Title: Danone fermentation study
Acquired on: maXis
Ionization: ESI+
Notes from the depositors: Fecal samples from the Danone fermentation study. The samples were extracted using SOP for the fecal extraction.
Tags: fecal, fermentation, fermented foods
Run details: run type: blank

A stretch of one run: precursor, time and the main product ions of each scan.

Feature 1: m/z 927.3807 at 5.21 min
927.383: 100.0%
923.009: 93.0%
867.358: 19.7%
924.010: 19.6%
678.996: 9.1%
687.300: 9.0%
790.997: 8.4%
868.353: 8.4%
747.326: 7.9%
807.338: 7.0%
167.089: 6.7%
627.276: 6.6%
869.366: 6.5%
923.468: 6.5%
437.197: 5.7%
411.941: 5.5%
677.981: 5.4%
566.951: 5.2%

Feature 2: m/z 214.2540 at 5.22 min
214.254: 100.0%
141.058: 15.4%
159.113: 13.0%
171.083: 9.2%
178.123: 9.2%
157.078: 8.5%
142.079: 7.3%
152.038: 7.3%
203.118: 7.3%
159.066: 6.9%
149.936: 6.6%
195.140: 6.6%
177.173: 6.4%
138.048: 6.1%
109.062: 5.9%
192.092: 5.9%
191.989: 5.7%
205.039: 5.4%

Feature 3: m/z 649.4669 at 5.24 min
337.235: 100.0%
335.221: 35.4%
338.239: 14.1%
337.104: 9.3%
336.224: 6.9%

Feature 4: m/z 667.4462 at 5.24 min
667.447: 100.0%
353.198: 76.2%
371.209: 63.3%
335.189: 45.8%
369.198: 38.8%
205.040: 28.1%
665.427: 26.5%
187.029: 18.2%
185.052: 17.1%
203.056: 16.9%
247.086: 16.2%
337.238: 14.5%
336.191: 13.8%
351.207: 13.8%
381.136: 13.2%
317.179: 12.7%
389.217: 12.7%
481.278: 11.8%

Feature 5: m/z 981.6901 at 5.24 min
667.449: 100.0%
371.209: 63.5%
668.453: 58.7%
665.423: 41.5%
353.199: 36.2%
335.191: 17.8%
649.437: 17.5%
666.432: 17.1%
369.198: 14.7%
169.018: 13.4%
372.213: 13.0%
669.439: 12.7%
359.217: 12.1%
371.172: 9.7%
205.039: 9.1%
167.037: 8.7%
591.321: 7.7%
336.201: 7.3%

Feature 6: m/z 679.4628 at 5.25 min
679.459: 100.0%
365.137: 14.6%
337.105: 9.9%
381.132: 7.1%
367.217: 6.3%
677.442: 6.0%
133.103: 4.4%
299.252: 4.4%
349.135: 4.4%
187.140: 3.6%
337.236: 3.3%
365.202: 3.2%
382.152: 3.2%
526.275: 3.2%
229.064: 3.1%
328.105: 3.1%
239.169: 3.0%
365.934: 3.0%

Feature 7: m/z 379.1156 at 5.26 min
379.116: 100.0%
341.209: 11.7%
377.198: 6.0%
175.113: 5.6%
257.076: 5.4%
265.251: 4.8%
342.215: 4.8%
247.140: 4.3%
180.071: 4.2%
161.096: 3.8%
323.208: 3.8%
359.225: 3.2%
98.986: 3.2%
181.066: 3.2%
259.202: 3.1%
147.084: 3.0%
151.044: 3.0%
359.282: 3.0%

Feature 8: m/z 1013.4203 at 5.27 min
1013.417: 100.0%
953.398: 16.0%
893.381: 9.1%
195.121: 7.6%
773.325: 7.6%
954.406: 6.1%
387.185: 5.4%
331.214: 5.3%
833.352: 5.3%
834.351: 5.3%
1010.434: 5.3%
956.408: 5.1%
181.099: 4.9%
273.108: 4.9%
247.157: 4.6%
179.089: 4.3%
653.275: 4.3%
102.068: 4.2%

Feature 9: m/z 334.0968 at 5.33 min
149.060: 100.0%
334.097: 37.0%
150.064: 15.4%
105.034: 14.7%
215.024: 7.3%

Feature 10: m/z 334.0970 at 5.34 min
149.060: 100.0%
334.097: 54.6%
150.064: 14.4%
105.034: 13.7%
215.023: 7.4%

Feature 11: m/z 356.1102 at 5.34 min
149.060: 100.0%
356.111: 55.7%
105.035: 28.8%
197.013: 9.5%
215.021: 9.3%
285.064: 6.8%
311.077: 5.7%
247.169: 5.0%
160.988: 4.5%

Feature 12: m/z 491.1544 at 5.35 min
334.097: 100.0%
149.061: 20.8%
335.100: 11.6%
105.034: 9.6%
475.108: 6.9%
215.024: 6.7%
197.014: 5.6%

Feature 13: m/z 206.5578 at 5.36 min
105.034: 100.0%
197.013: 25.4%
204.054: 17.1%
195.049: 12.4%
165.114: 12.2%
106.037: 11.7%
95.050: 5.7%
77.041: 4.8%

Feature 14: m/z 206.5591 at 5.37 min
105.034: 100.0%
204.056: 51.4%
195.048: 40.4%
197.013: 37.9%
178.999: 21.1%
165.113: 20.8%
106.037: 5.5%
95.050: 5.2%
166.101: 5.0%
77.041: 4.8%

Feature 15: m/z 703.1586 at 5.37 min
407.058: 100.0%
149.059: 48.3%
409.060: 34.5%
215.023: 16.2%
408.061: 15.7%
389.053: 13.4%
285.065: 9.7%
703.162: 8.9%
179.005: 8.2%
410.055: 6.4%
515.196: 5.8%
337.104: 5.5%
334.095: 4.6%

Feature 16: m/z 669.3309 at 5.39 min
373.228: 100.0%
669.331: 58.1%
355.217: 37.8%
391.236: 32.3%
353.079: 27.5%
374.227: 19.5%
337.203: 11.0%
356.220: 6.8%
392.240: 5.4%
338.113: 5.1%
231.091: 5.0%
354.082: 4.9%
337.102: 4.6%
319.198: 4.4%

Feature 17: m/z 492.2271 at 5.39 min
334.097: 100.0%
149.060: 20.5%
335.101: 9.9%
215.025: 7.9%
105.033: 7.9%
475.106: 7.6%
197.013: 6.8%
160.993: 4.6%
371.086: 4.2%

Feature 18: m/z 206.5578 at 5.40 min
105.035: 100.0%
197.011: 26.5%
204.055: 22.1%
165.116: 15.1%
179.002: 15.0%
106.038: 12.8%
148.087: 7.4%
77.037: 5.6%
195.050: 5.5%
198.016: 5.3%
168.993: 5.0%
124.087: 4.5%
166.985: 4.2%

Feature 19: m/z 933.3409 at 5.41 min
619.226: 100.0%
620.230: 33.4%
469.049: 19.0%
637.238: 12.8%
621.228: 12.5%
337.107: 6.2%
638.248: 5.9%
470.054: 5.6%
669.329: 4.6%
933.337: 4.6%
389.094: 4.5%

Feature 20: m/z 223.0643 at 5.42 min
105.035: 100.0%
209.011: 58.9%
191.006: 39.7%
219.144: 39.7%
145.002: 34.2%
176.107: 34.2%
212.092: 32.9%
121.032: 31.5%
127.113: 28.8%
149.055: 28.8%
192.003: 28.8%
214.001: 28.8%
131.982: 26.0%
210.016: 26.0%
215.024: 26.0%
77.040: 24.7%
196.967: 23.3%

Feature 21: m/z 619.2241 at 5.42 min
619.229: 100.0%
337.104: 35.8%
149.061: 27.1%
215.022: 20.6%
469.051: 20.0%
197.011: 17.1%
351.960: 14.4%
267.052: 14.2%
160.994: 12.3%
345.054: 11.9%
283.015: 11.0%
206.102: 10.8%
335.220: 10.8%
241.036: 10.4%
216.026: 9.6%
285.069: 9.4%
249.041: 8.8%
452.051: 8.8%

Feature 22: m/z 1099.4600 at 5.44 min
1099.457: 100.0%
1039.432: 10.6%
1039.463: 10.1%
979.423: 9.6%
1040.448: 7.3%
859.386: 5.8%
799.359: 5.7%
980.416: 4.9%
919.421: 4.8%
369.205: 4.6%
679.302: 4.6%
417.236: 4.5%
165.091: 4.2%
279.170: 3.9%
477.267: 3.8%
169.100: 3.7%
231.151: 3.5%
418.241: 3.5%

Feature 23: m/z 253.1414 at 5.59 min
253.144: 100.0%
154.942: 5.8%
161.060: 5.3%
207.064: 4.9%
219.148: 4.4%
95.081: 4.2%
110.977: 4.2%
126.045: 4.1%
174.992: 4.1%
207.159: 3.9%
185.160: 3.3%
120.078: 3.1%
128.989: 3.1%
143.109: 2.8%
163.021: 2.8%
165.026: 2.8%
251.080: 2.8%
149.127: 2.6%

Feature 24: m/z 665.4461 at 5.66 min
665.445: 100.0%
351.120: 12.9%
337.104: 10.3%
338.107: 2.6%
352.124: 1.2%
662.514: 1.2%
663.418: 0.9%
140.146: 0.9%
337.230: 0.8%
536.159: 0.6%
311.199: 0.5%
363.997: 0.5%

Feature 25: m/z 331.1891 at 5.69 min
149.061: 100.0%
163.078: 18.7%
135.047: 15.3%
155.107: 13.5%
123.048: 10.7%
200.117: 10.2%
150.065: 10.0%
119.047: 9.7%
215.117: 9.0%
263.074: 9.0%
105.036: 8.7%
319.177: 8.7%
121.067: 8.4%
147.107: 8.4%
209.112: 8.4%
320.098: 8.4%
82.070: 8.2%
149.028: 8.2%

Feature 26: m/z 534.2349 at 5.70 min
149.060: 100.0%
307.118: 23.5%
193.087: 18.2%
150.063: 11.7%
308.118: 7.7%
105.033: 7.3%
531.364: 5.1%
351.136: 4.5%
113.060: 4.5%

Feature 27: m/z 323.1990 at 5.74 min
137.000: 100.0%
211.072: 51.0%
323.200: 37.6%
155.011: 18.7%
193.059: 16.9%
163.077: 12.4%
210.117: 10.2%
321.240: 9.5%
109.005: 8.7%
147.085: 8.0%
95.086: 7.7%
224.175: 7.7%
229.968: 7.5%
300.156: 7.2%
279.171: 7.0%
105.036: 6.7%
208.087: 6.7%
307.165: 6.5%

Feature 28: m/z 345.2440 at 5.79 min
345.247: 100.0%
291.092: 95.7%
163.076: 72.1%
343.229: 45.3%
81.072: 41.0%
343.190: 34.8%
151.079: 27.3%
164.078: 27.3%
275.122: 26.7%
273.995: 25.5%
105.033: 24.8%
121.091: 24.2%
133.065: 23.6%
147.084: 23.6%
185.192: 22.4%
111.110: 21.7%
317.238: 21.1%
161.061: 19.9%

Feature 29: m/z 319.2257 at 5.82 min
319.227: 100.0%
301.213: 14.8%
303.139: 8.1%
251.076: 6.7%
315.198: 6.7%
109.105: 6.2%
177.135: 5.9%
106.088: 5.2%
237.230: 5.0%
317.220: 5.0%
163.028: 4.8%
271.154: 4.8%
183.142: 4.7%
253.139: 4.7%
268.937: 4.5%
215.022: 4.3%
123.121: 4.0%
151.067: 3.8%

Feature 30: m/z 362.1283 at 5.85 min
163.076: 100.0%
105.034: 38.0%
362.130: 32.9%
164.079: 15.6%
215.023: 5.2%

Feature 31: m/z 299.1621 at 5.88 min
299.161: 100.0%
255.226: 10.9%
189.169: 10.4%
216.070: 9.2%
279.214: 9.2%
289.144: 9.2%
195.026: 9.0%
87.045: 8.4%
159.114: 8.4%
105.039: 7.8%
239.134: 7.8%
111.114: 7.6%
289.714: 7.6%
209.066: 7.0%
242.088: 7.0%
237.213: 6.7%
245.209: 6.7%
265.991: 6.7%

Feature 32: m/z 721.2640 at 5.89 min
365.137: 100.0%
379.116: 53.9%
366.139: 23.2%
163.076: 21.6%
164.081: 15.1%
380.116: 13.2%
367.143: 7.7%
381.117: 4.9%

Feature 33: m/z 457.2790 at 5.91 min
457.278: 100.0%
455.275: 3.1%
155.007: 2.8%
455.373: 2.0%
437.227: 1.3%
381.243: 1.3%
137.135: 1.2%
455.240: 1.2%
121.104: 1.2%
265.149: 1.1%
229.048: 1.1%
241.105: 1.0%
454.786: 1.0%
105.033: 1.0%
247.139: 0.9%
393.233: 0.9%
101.076: 0.8%
230.045: 0.8%

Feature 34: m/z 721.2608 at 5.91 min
365.135: 100.0%
379.118: 33.7%
366.139: 30.3%
163.077: 20.0%
380.117: 11.2%
381.116: 7.6%
164.077: 5.3%
719.529: 4.2%

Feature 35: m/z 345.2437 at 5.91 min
163.075: 100.0%
345.244: 30.5%
105.034: 24.9%
164.082: 10.5%
106.039: 9.9%
113.097: 8.4%
145.064: 7.5%
317.254: 5.6%
133.065: 5.3%
201.130: 4.4%
327.233: 4.1%

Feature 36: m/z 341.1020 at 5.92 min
163.076: 100.0%
149.059: 25.4%
105.034: 12.7%
93.070: 7.0%
133.066: 6.5%
323.199: 6.1%
161.061: 4.6%
95.088: 4.4%
307.260: 4.3%
107.051: 4.1%

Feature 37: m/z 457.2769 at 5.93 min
457.278: 100.0%
155.012: 7.4%
455.198: 5.3%
173.020: 3.0%
455.406: 2.9%
454.788: 2.0%
159.115: 2.0%
285.085: 1.8%
437.208: 1.8%
455.327: 1.7%
229.043: 1.6%
454.200: 1.6%
437.276: 1.5%
149.061: 1.4%
250.166: 1.3%
425.340: 1.3%
314.161: 1.3%
438.309: 1.2%

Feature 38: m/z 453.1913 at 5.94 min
453.187: 100.0%
229.049: 9.8%
203.180: 9.0%
295.074: 8.9%
163.133: 8.8%
155.005: 8.6%
437.344: 7.7%
85.103: 7.2%
198.964: 6.7%
223.024: 6.0%
297.180: 5.9%
260.175: 5.8%
89.057: 5.6%
81.069: 5.5%
133.087: 5.4%
183.107: 5.1%
193.157: 5.0%
91.053: 4.5%

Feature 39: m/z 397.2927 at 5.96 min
397.294: 100.0%
379.300: 18.2%
241.878: 17.5%
149.135: 7.8%
395.325: 7.8%
345.255: 7.2%
187.113: 6.3%
149.062: 6.0%
251.249: 5.3%
395.252: 5.3%
380.310: 5.0%
315.069: 4.9%
353.252: 4.9%
157.103: 4.7%
175.100: 4.7%
239.147: 4.7%
324.249: 4.7%
339.106: 4.6%

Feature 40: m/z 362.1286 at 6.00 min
163.076: 100.0%
105.034: 26.0%
362.129: 19.1%
164.079: 16.6%
301.110: 6.4%
215.024: 5.5%

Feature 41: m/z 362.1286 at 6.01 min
163.076: 100.0%
105.034: 27.8%
362.129: 17.4%
164.080: 14.8%
301.111: 5.0%
215.024: 4.8%

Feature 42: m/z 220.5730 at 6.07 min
105.035: 100.0%
215.025: 50.4%
197.013: 29.2%
163.076: 18.0%
209.066: 12.8%
179.001: 9.7%
106.038: 9.0%
218.070: 8.0%
160.989: 5.6%
176.979: 4.7%
165.002: 4.4%

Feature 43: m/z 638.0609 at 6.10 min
638.058: 100.0%
133.086: 60.4%
297.034: 47.4%
89.061: 47.0%
177.113: 46.4%
635.436: 27.5%
365.137: 27.0%
636.071: 25.8%
632.386: 23.2%
247.206: 20.5%
166.092: 19.4%
85.102: 19.3%
545.278: 18.1%
121.065: 17.4%
144.080: 16.6%
636.403: 16.5%
291.232: 16.2%
188.103: 14.1%

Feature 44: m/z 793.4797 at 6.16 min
793.477: 100.0%
790.998: 37.8%
791.499: 33.4%
89.060: 10.4%
133.086: 9.0%
177.113: 4.2%
247.208: 3.8%
265.164: 3.1%
790.460: 2.8%
782.487: 2.6%
221.139: 2.6%
166.089: 2.5%
407.204: 2.3%
451.234: 2.1%
175.099: 1.9%
87.045: 1.8%
85.102: 1.8%
121.065: 1.8%

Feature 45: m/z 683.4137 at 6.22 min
683.410: 100.0%
680.932: 28.1%
681.437: 21.0%
133.088: 9.4%
89.060: 8.9%
177.112: 7.3%
291.231: 4.6%
166.091: 4.0%
672.415: 3.9%
680.403: 3.6%
221.140: 3.5%
247.204: 3.0%
243.154: 2.9%
121.065: 2.5%
407.206: 2.5%
672.931: 2.2%
144.079: 2.1%
155.100: 1.6%

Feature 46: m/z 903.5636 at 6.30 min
903.565: 100.0%
899.622: 5.3%
900.639: 4.9%
133.088: 4.0%
331.179: 3.2%
375.202: 2.7%
214.119: 2.6%
177.115: 2.5%
89.059: 2.0%
131.071: 1.8%
420.260: 1.6%
173.104: 1.6%
664.478: 1.6%
391.192: 1.5%
418.282: 1.5%
553.044: 1.5%
882.541: 1.5%
747.343: 1.4%

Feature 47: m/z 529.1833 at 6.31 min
529.185: 100.0%
527.338: 4.6%
526.651: 4.5%
85.104: 3.4%
177.112: 3.4%
527.300: 2.9%
526.982: 2.9%
399.287: 2.8%
455.762: 2.7%
247.206: 2.6%
526.839: 2.5%
121.065: 2.4%
419.226: 2.4%
233.076: 2.3%
518.828: 2.2%
518.320: 2.1%
188.104: 2.1%
232.131: 2.0%

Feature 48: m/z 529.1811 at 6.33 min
529.183: 100.0%
89.061: 31.2%
526.642: 22.2%
526.308: 19.5%
133.087: 17.9%
527.301: 17.6%
177.113: 15.5%
527.340: 12.0%
455.259: 11.0%
188.104: 10.9%
526.819: 9.4%
247.204: 8.1%
291.226: 7.5%
526.977: 7.1%
527.392: 7.0%
223.149: 6.7%
518.315: 6.7%
254.140: 6.6%

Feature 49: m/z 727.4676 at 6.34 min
727.459: 100.0%
429.324: 4.9%
89.061: 4.4%
725.449: 2.8%
631.438: 2.6%
261.227: 2.3%
177.115: 2.2%
371.211: 2.2%
723.500: 2.1%
463.257: 2.0%
133.090: 2.0%
641.352: 1.9%
166.091: 1.7%
434.257: 1.6%
451.234: 1.6%
318.173: 1.6%
723.959: 1.6%
186.087: 1.5%

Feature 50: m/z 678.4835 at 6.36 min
678.477: 100.0%
365.134: 64.4%
379.148: 49.1%
337.108: 34.1%
291.235: 30.4%
366.143: 25.0%
247.206: 23.5%
661.450: 23.5%
89.061: 23.0%
133.085: 19.6%
177.109: 18.7%
675.356: 16.7%
380.164: 14.1%
676.396: 13.7%
149.097: 13.3%
317.065: 13.3%
341.195: 12.6%
248.204: 12.4%

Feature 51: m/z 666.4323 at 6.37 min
184.075: 100.0%
663.463: 78.9%
666.432: 62.1%
664.468: 50.8%
133.088: 11.7%
663.959: 9.7%
663.321: 8.9%
563.346: 8.1%
89.061: 7.3%
337.107: 7.0%
185.085: 6.8%
381.196: 6.4%
657.403: 6.4%
262.105: 6.1%
339.219: 5.9%
371.166: 5.3%
598.875: 5.0%
181.033: 4.8%

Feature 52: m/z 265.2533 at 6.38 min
265.252: 100.0%
247.243: 40.3%
95.086: 11.4%
135.115: 10.3%
109.102: 8.3%
111.117: 8.1%
83.087: 7.9%
149.134: 6.7%
97.101: 6.2%
123.119: 5.9%
121.105: 5.6%
93.072: 4.9%
85.101: 4.9%
97.066: 4.6%
107.086: 4.6%
137.132: 4.2%
165.168: 3.7%
151.148: 3.5%

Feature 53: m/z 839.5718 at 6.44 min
839.569: 100.0%
836.626: 3.8%
835.612: 3.4%
837.546: 2.9%
837.462: 1.4%
265.119: 1.3%
835.476: 1.1%
341.290: 1.0%
513.367: 1.0%
233.077: 0.9%
485.316: 0.9%
835.540: 0.9%
536.258: 0.9%
836.455: 0.9%
837.623: 0.9%
382.190: 0.8%
415.226: 0.8%
511.340: 0.8%

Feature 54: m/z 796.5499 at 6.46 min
796.549: 100.0%
793.533: 3.8%
794.509: 3.0%
443.217: 2.3%
793.573: 2.2%
493.250: 1.9%
794.218: 1.9%
494.273: 1.8%
477.248: 1.7%
497.317: 1.7%
561.221: 1.7%
431.255: 1.6%
474.265: 1.6%
377.167: 1.6%
465.306: 1.6%
792.613: 1.6%
672.281: 1.5%
355.285: 1.5%

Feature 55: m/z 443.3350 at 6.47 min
443.336: 100.0%
441.320: 14.6%
166.089: 2.4%
387.152: 2.3%
89.061: 2.0%
315.187: 2.0%
423.334: 1.8%
441.373: 1.6%
134.086: 1.6%
187.155: 1.5%
203.178: 1.4%
415.238: 1.3%
254.141: 1.2%
163.146: 1.2%
109.103: 1.1%
428.309: 1.0%
234.090: 0.9%
313.203: 0.9%

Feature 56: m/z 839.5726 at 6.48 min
839.572: 100.0%
835.620: 3.7%
837.549: 2.6%
836.613: 1.5%
87.044: 1.0%
837.639: 0.9%
443.215: 0.7%
133.088: 0.7%
569.264: 0.7%
478.085: 0.6%
837.413: 0.6%
837.492: 0.6%
351.214: 0.6%
173.123: 0.6%
836.017: 0.6%
353.229: 0.6%
836.505: 0.6%
838.048: 0.5%

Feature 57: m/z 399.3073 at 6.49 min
399.309: 100.0%
397.291: 12.3%
89.061: 1.5%
271.146: 1.4%
86.101: 1.3%
165.126: 1.3%
230.156: 1.3%
96.909: 1.2%
171.199: 1.1%
379.316: 1.1%
113.099: 1.0%
183.036: 1.0%
277.115: 1.0%
379.227: 1.0%
188.106: 1.0%
341.201: 1.0%
268.093: 0.9%
378.163: 0.9%

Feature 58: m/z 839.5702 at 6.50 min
839.572: 100.0%
837.558: 3.3%
835.615: 2.7%
836.619: 2.6%
837.621: 1.3%
467.257: 0.8%
836.720: 0.8%
821.446: 0.8%
455.319: 0.7%
430.173: 0.7%
153.094: 0.6%
818.592: 0.6%
837.464: 0.6%
222.058: 0.6%
443.711: 0.5%
826.485: 0.5%
149.064: 0.5%
515.306: 0.5%

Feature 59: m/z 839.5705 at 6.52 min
839.570: 100.0%
837.563: 2.8%
835.624: 2.7%
836.624: 2.0%
133.084: 1.5%
835.582: 1.1%
85.101: 1.1%
837.619: 0.9%
465.289: 0.8%
836.562: 0.8%
489.191: 0.8%
707.481: 0.8%
134.088: 0.7%
457.308: 0.6%
221.146: 0.6%
112.128: 0.6%
819.597: 0.5%
220.915: 0.5%

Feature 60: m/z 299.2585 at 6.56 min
299.257: 100.0%
141.129: 45.3%
97.101: 27.2%
253.255: 21.3%
83.086: 21.0%
263.237: 20.0%
281.250: 19.9%
81.070: 18.7%
245.228: 13.2%
111.118: 12.0%
123.116: 11.8%
95.087: 11.7%
109.103: 11.1%
107.086: 10.2%
121.101: 8.5%
233.228: 7.7%
142.133: 7.1%
125.134: 6.1%

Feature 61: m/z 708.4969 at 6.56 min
708.497: 100.0%
706.482: 1.8%

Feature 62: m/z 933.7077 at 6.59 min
635.457: 100.0%
355.216: 41.5%
636.461: 39.7%
373.226: 38.3%
637.461: 9.4%
343.222: 8.5%
356.221: 8.3%
337.206: 7.1%
374.229: 7.0%

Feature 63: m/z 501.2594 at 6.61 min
501.260: 100.0%
445.196: 6.7%
215.046: 3.5%
371.124: 3.1%
498.325: 3.0%
499.375: 2.1%
427.186: 2.1%
443.335: 1.9%
401.202: 1.3%
451.207: 1.1%
327.288: 1.1%
399.193: 1.1%
446.200: 1.1%
499.289: 1.1%
233.055: 1.0%
343.128: 0.9%
474.221: 0.9%
271.074: 0.9%

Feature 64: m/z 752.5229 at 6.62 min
751.518: 100.0%
752.523: 40.4%
751.369: 1.0%

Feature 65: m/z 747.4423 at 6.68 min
445.234: 100.0%
446.236: 24.4%
389.171: 5.4%

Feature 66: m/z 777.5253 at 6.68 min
355.283: 100.0%
445.233: 86.1%
356.288: 20.4%
446.242: 17.0%
389.170: 5.0%
315.095: 4.2%

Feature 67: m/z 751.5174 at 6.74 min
751.519: 100.0%
748.573: 1.2%
747.566: 0.9%
89.061: 0.6%

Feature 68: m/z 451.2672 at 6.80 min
451.267: 100.0%
133.088: 5.2%
449.244: 5.2%
89.059: 2.4%
135.116: 2.3%
97.100: 1.9%
166.091: 1.8%
119.086: 1.6%
253.246: 1.5%
437.341: 1.5%
229.156: 1.4%
239.151: 1.4%
207.048: 1.4%
431.320: 1.4%
207.173: 1.3%
183.212: 1.3%
383.327: 1.3%
177.098: 1.3%

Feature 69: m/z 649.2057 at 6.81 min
649.206: 100.0%
149.061: 12.9%
337.104: 5.1%
527.164: 3.9%
647.434: 3.1%
138.090: 1.2%
119.047: 1.2%
528.166: 1.2%
645.441: 1.2%
646.466: 1.2%
184.073: 1.1%
466.251: 1.1%
363.114: 1.1%
340.106: 1.0%
646.268: 1.0%
540.302: 0.9%
486.408: 0.9%
458.126: 0.8%

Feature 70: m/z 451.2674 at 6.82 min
451.267: 100.0%
435.365: 2.9%
449.248: 2.7%
395.214: 2.2%
395.303: 1.8%
187.119: 1.8%
253.129: 1.8%
263.163: 1.5%
89.057: 1.5%
207.112: 1.4%
449.323: 1.4%
431.302: 1.4%
187.149: 1.2%
191.136: 1.1%
329.222: 1.1%
188.105: 1.1%
119.088: 1.0%
141.125: 1.0%

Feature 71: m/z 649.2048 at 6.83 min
649.205: 100.0%
337.106: 12.8%
149.061: 9.2%
647.432: 7.9%
527.164: 4.0%
184.070: 2.9%
325.264: 2.5%
189.108: 1.9%
338.110: 1.9%
647.532: 1.7%
283.239: 1.6%
527.130: 1.6%
647.368: 1.6%
531.261: 1.6%
291.072: 1.5%
254.189: 1.4%
522.407: 1.4%
221.139: 1.4%

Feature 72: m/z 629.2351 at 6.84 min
629.237: 100.0%
261.110: 10.8%
409.121: 7.0%
149.058: 6.8%
189.015: 4.4%
133.086: 3.4%
325.205: 3.2%
575.405: 2.4%
262.112: 2.3%
627.430: 2.3%
627.473: 2.3%
595.422: 2.3%
291.064: 2.2%
293.206: 2.2%
471.304: 2.1%
448.257: 2.0%
165.130: 1.9%
345.751: 1.9%

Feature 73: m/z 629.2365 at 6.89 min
629.237: 100.0%
409.124: 16.4%
261.112: 12.5%
410.132: 6.7%
507.201: 5.6%
149.062: 4.0%
428.364: 3.0%
508.215: 2.5%
121.104: 2.3%
325.201: 2.3%
262.116: 2.2%
446.375: 1.8%
414.315: 1.7%
338.119: 1.7%
611.461: 1.6%
385.190: 1.5%
287.089: 1.3%
163.080: 1.3%

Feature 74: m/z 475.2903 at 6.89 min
271.081: 100.0%
187.023: 61.9%
169.014: 50.0%
123.009: 42.1%
215.019: 41.9%
141.019: 41.5%
159.028: 28.7%
299.152: 20.1%
327.144: 18.1%
272.085: 14.6%
401.212: 8.8%
473.336: 8.7%
188.030: 7.1%
81.071: 5.9%
225.076: 5.7%
300.156: 5.3%
215.092: 5.2%
413.789: 5.0%
